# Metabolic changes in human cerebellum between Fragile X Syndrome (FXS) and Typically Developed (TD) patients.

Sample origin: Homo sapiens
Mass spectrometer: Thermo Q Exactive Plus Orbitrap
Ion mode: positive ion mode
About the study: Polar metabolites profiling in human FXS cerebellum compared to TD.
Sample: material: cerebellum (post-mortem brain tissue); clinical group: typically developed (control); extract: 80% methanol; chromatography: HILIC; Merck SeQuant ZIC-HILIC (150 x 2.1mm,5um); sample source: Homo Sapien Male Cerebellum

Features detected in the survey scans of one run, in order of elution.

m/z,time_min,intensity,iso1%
134.118,5.48,4.3e4,-
277.059,5.48,4.1e4,-
163.075,5.48,3.8e4,-
285.181,5.48,3.7e4,-
185.117,5.48,2.5e4,-
115.087,5.50,4.5e4,-
147.076,5.50,4.2e4,-
200.013,5.50,4.1e4,-
244.191,5.50,4.0e4,-
107.967,5.50,3.9e4,-
225.196,5.50,3.8e4,-
245.150,5.50,3.0e4,-
76.076,5.53,2.6e5,-
168.077,5.53,3.9e4,-
142.086,5.53,3.7e4,-
134.064,5.53,3.6e4,-
154.086,5.53,3.5e4,-
239.102,5.55,2.8e5,-
85.029,5.55,2.7e5,-
84.045,5.55,1.3e5,-
145.050,5.55,9.6e4,-
116.071,5.55,9.4e4,-
206.139,5.55,7.6e4,-
79.042,5.55,4.0e4,-
180.067,5.55,3.9e4,-
311.179,5.55,3.4e4,-
91.095,5.55,2.7e4,-
227.114,5.58,2.5e5,-
119.085,5.58,1.2e5,-
110.072,5.58,9.1e4,-
170.118,5.58,3.1e4,-
172.147,5.58,3.0e4,-
126.128,5.58,3.0e4,-
202.071,5.60,1.6e5,-
186.087,5.60,8.3e4,-
357.188,5.60,6.7e4,-
133.134,5.60,5.8e4,-
134.081,5.60,5.7e4,-
390.162,5.62,3.5e5,13
114.092,5.62,3.1e5,-
130.086,5.62,2.7e5,-
314.146,5.62,2.6e5,-
257.053,5.62,2.2e5,-
302.219,5.62,2.1e5,-
184.061,5.62,2.1e5,-
184.064,5.62,1.4e5,-
112.051,5.62,1.1e5,-
84.081,5.62,8.6e4,-
204.154,5.62,6.4e4,-
228.196,5.62,5.6e4,-
240.106,5.62,5.2e4,-
204.218,5.62,5.1e4,-
210.087,5.62,5.0e4,-
270.084,5.62,4.6e4,-
122.072,5.62,4.5e4,-
132.151,5.62,4.2e4,-
157.984,5.62,3.8e4,-
204.131,5.65,2.0e5,-
559.151,5.65,1.5e5,37
174.014,5.65,6.8e4,-
228.123,5.65,4.0e4,-
173.092,5.65,3.6e4,-
164.092,5.65,3.2e4,-
132.107,5.67,2.2e5,-
167.154,5.67,2.0e5,-
141.066,5.67,1.7e5,-
118.099,5.67,1.4e5,-
86.100,5.67,8.3e4,-
186.197,5.67,8.3e4,-
444.332,5.67,7.3e4,-
427.108,5.67,6.6e4,-
332.096,5.67,6.2e4,-
313.176,5.67,6.1e4,-
124.086,5.67,5.5e4,-
147.055,5.67,5.3e4,-
156.150,5.67,4.6e4,-
610.183,5.67,3.5e4,-
168.150,5.67,3.0e4,-
106.087,5.70,2.2e5,-
502.157,5.70,1.3e5,-
118.044,5.70,1.2e5,-
112.018,5.70,9.1e4,-
118.073,5.70,8.1e4,-
274.092,5.70,5.8e4,-
161.096,5.70,4.6e4,-
576.465,5.70,4.4e4,-
87.094,5.70,4.1e4,-
128.071,5.70,4.0e4,-
206.083,5.70,3.3e4,-
308.047,5.72,2.2e5,-
292.073,5.72,1.7e5,-
219.080,5.72,1.3e5,-
443.152,5.72,1.3e5,-
337.072,5.72,8.6e4,-
207.080,5.72,6.5e4,-
708.512,5.72,6.5e4,-
186.185,5.72,4.5e4,-
89.060,5.72,4.1e4,-
212.164,5.72,3.0e4,-
309.042,5.74,1.7e5,-
235.165,5.74,9.0e4,-
151.097,5.74,8.5e4,-
140.068,5.74,8.1e4,-
319.140,5.74,6.5e4,-
109.102,5.74,4.9e4,-
233.113,5.74,4.5e4,-
244.191,5.74,4.1e4,-
229.236,5.74,3.3e4,-
386.159,5.77,2.0e5,19
279.134,5.77,1.4e5,-
231.098,5.77,1.0e5,-
249.000,5.77,1.0e5,-
473.178,5.77,9.9e4,-
134.031,5.77,7.6e4,-
259.190,5.77,7.6e4,-
160.097,5.77,5.3e4,-
130.123,5.77,5.1e4,-
127.073,5.77,5.0e4,-
143.082,5.77,4.7e4,-
275.171,5.77,4.2e4,-
145.097,5.77,3.9e4,-
146.060,5.79,2.8e5,-
151.058,5.79,2.5e5,-
87.027,5.79,1.7e5,-
156.042,5.79,1.6e5,-
118.099,5.79,1.5e5,-
194.022,5.79,1.3e5,-
270.085,5.79,8.1e4,-
216.080,5.79,7.6e4,-
255.155,5.79,6.1e4,-
410.068,5.79,5.6e4,-
328.160,5.79,5.5e4,-
379.006,5.79,5.1e4,-
127.087,5.79,5.0e4,-
206.095,5.79,5.0e4,-
208.170,5.79,4.9e4,-
156.138,5.79,4.8e4,-
489.361,5.79,4.1e4,-
146.980,5.82,2.9e5,-
232.129,5.82,2.2e5,-
248.124,5.82,1.9e5,-
355.029,5.82,1.3e5,-
227.079,5.82,1.3e5,-
132.081,5.82,1.3e5,-
252.049,5.82,1.2e5,-
203.015,5.82,1.1e5,-
249.061,5.82,1.0e5,-
212.104,5.82,1.0e5,-
377.011,5.82,9.7e4,-
254.111,5.82,9.1e4,-
302.043,5.82,7.1e4,-
310.139,5.82,7.0e4,-
267.109,5.82,6.8e4,-
357.024,5.82,5.2e4,-
323.038,5.82,4.6e4,-
211.108,5.82,4.4e4,-
417.066,5.82,4.2e4,-
103.087,5.82,4.2e4,-
285.119,5.82,3.8e4,-
189.067,5.82,3.7e4,-
228.269,5.82,3.2e4,-
226.180,5.82,3.1e4,-
126.066,5.84,2.9e5,-
159.092,5.84,2.4e5,-
118.066,5.84,1.7e5,-
144.081,5.84,1.3e5,-
193.968,5.84,6.8e4,-
211.069,5.84,6.3e4,-
265.035,5.84,3.7e4,-
304.039,5.84,3.4e4,-
416.185,5.84,3.1e4,-
148.043,5.87,2.6e5,-
243.053,5.87,2.2e5,-
445.165,5.87,8.8e4,-
209.069,5.87,8.3e4,-
205.087,5.87,8.2e4,-
186.149,5.87,5.2e4,-
212.081,5.87,4.6e4,-
245.971,5.87,2.7e4,-
251.070,5.89,1.4e5,-
398.265,5.89,3.9e4,-
140.107,5.89,3.3e4,-
187.072,5.89,3.2e4,-
392.287,5.89,2.7e4,-
124.076,5.89,2.2e4,-
234.145,5.91,9.0e4,-
129.066,5.91,5.5e4,-
171.077,5.91,4.7e4,-
162.076,5.91,4.4e4,-
183.074,5.91,4.0e4,-
430.389,5.91,3.6e4,-
227.043,5.91,3.2e4,-
75.056,5.91,2.3e4,-
273.090,5.94,2.0e5,-
172.060,5.94,1.3e5,-
158.027,5.94,1.2e5,-
192.087,5.96,7.4e4,-
159.990,5.96,3.5e4,-
201.087,5.99,2.8e5,12
100.051,5.99,9.9e4,-
